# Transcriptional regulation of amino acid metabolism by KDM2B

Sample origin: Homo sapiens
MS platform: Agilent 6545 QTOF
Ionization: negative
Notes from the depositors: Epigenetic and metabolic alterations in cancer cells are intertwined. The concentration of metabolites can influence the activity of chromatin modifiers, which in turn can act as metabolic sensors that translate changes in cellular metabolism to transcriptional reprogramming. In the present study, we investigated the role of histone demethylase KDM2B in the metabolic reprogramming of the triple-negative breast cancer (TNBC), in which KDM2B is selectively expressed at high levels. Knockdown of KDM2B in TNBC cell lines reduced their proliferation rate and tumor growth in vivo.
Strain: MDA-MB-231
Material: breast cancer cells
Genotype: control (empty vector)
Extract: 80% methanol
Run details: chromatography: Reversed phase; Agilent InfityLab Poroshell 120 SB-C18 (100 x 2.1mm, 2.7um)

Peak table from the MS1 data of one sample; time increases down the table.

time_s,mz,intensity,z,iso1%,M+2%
151,217.0345,5.2e4,-,-,-
151,284.0253,4.8e4,-,-,-
151,192.0327,4.7e4,-,-,-
151,283.1642,4.2e4,1,23,-
151,265.9886,3.9e4,-,-,-
151,234.0785,3.8e4,-,-,-
152,162.9854,7.9e4,-,-,-
152,162.0412,1.6e5,-,-,-
152,286.0541,5.7e4,-,-,-
152,295.0940,3.9e4,1,18,-
153,251.1038,1.3e5,-,-,-
153,199.0717,9.5e4,-,-,-
153,265.0867,4.1e4,-,-,-
154,196.0722,2.2e5,-,-,-
154,174.0223,1.0e5,-,-,-
154,453.0763,6.0e4,1,15,10
154,279.0654,4.2e4,-,-,-
155,146.0447,1.7e5,-,-,-
155,290.0886,9.7e4,1,13,-
156,485.1016,2.8e5,1,17,8
156,173.0059,6.9e4,-,-,-
158,305.0453,2.5e5,-,-,-
158,178.9995,1.1e5,-,-,-
158,237.0878,5.1e4,-,-,-
159,252.0879,3.6e5,1,13,-
159,506.1555,1.8e5,1,21,-
159,158.0132,1.1e5,-,-,-
159,164.9263,7.6e4,-,-,-
159,133.0494,3.1e5,-,-,-
159,193.8146,4.0e4,-,-,-
160,359.0923,1.1e5,1,18,4
161,293.0816,1.0e5,1,14,7
161,201.8015,7.8e4,-,-,-
161,207.8361,4.2e4,-,-,-
161,98.0233,3.1e5,-,-,-
161,277.0862,1.9e5,1,11,4
161,205.8391,4.2e4,-,-,-
162,162.8380,5.0e4,-,-,-
162,213.8885,4.6e4,-,-,-
162,202.1078,1.5e5,-,-,-
162,160.0241,1.3e5,-,-,-
162,364.1192,1.2e5,1,14,4
163,273.0726,4.5e4,-,-,-
163,568.1396,7.9e4,1,21,12
164,337.0445,1.5e5,1,12,-
164,683.1675,1.1e5,1,35,-
165,286.0507,1.2e5,1,13,-
165,482.1457,6.5e4,1,25,-
165,467.0909,4.6e4,-,-,-
166,779.1869,2.2e5,1,31,14
166,476.0762,2.2e5,1,18,-
166,306.0765,1.9e5,1,12,-
166,414.0740,1.7e5,1,15,-
166,556.0408,1.4e5,1,18,-
166,117.0179,1.1e5,-,-,-
166,129.0545,1.1e5,-,-,-
166,174.0445,7.0e4,-,-,-
166,272.0888,5.8e4,-,-,-
166,173.0444,5.3e4,-,-,-
166,415.2308,4.7e4,-,-,-
166,404.0941,4.1e4,-,-,-
166,376.0829,3.7e4,-,-,-
166,394.0913,3.7e4,-,-,-
167,259.1299,3.2e5,1,14,-
167,436.0565,1.9e5,1,17,35
167,416.0534,7.9e4,1,20,11
167,468.0674,6.4e4,1,22,-
167,462.0500,4.1e4,-,-,-
167,458.0385,4.0e4,-,-,-
167,498.0585,4.1e4,-,-,-
167,801.1676,3.9e4,-,-,-
167,394.5815,3.8e4,-,-,-
168,479.0909,1.8e5,1,22,-
168,88.0025,5.8e4,-,-,-
168,184.0606,1.7e5,1,11,-
168,190.0011,1.1e5,-,-,-
168,165.0204,5.3e4,-,-,-
169,235.0720,4.9e4,-,-,-
170,102.0182,8.8e4,-,-,-
171,545.1684,5.0e4,1,19,-
172,201.1236,2.8e5,-,-,-
172,330.1138,4.2e4,-,-,-
173,219.0769,2.1e5,1,12,-
174,116.9272,1.2e5,-,-,-
174,293.1435,1.1e5,-,-,-
174,302.0520,1.1e5,-,-,-
174,360.1276,4.0e4,-,-,-
175,328.1169,1.5e5,-,-,-
175,356.0694,6.4e4,1,11,37
176,144.0654,2.8e5,-,-,-
176,506.1562,1.6e5,-,-,-
176,207.8361,4.3e4,-,-,-
177,213.8885,4.5e4,-,-,-
178,174.0445,6.7e4,-,-,-
179,298.0698,1.4e5,1,13,-
179,579.0285,3.1e5,-,-,-
179,343.0894,2.0e5,1,12,-
179,325.0319,2.0e5,1,9,26
179,365.0500,1.9e5,-,-,-
179,571.1313,1.8e5,1,17,30
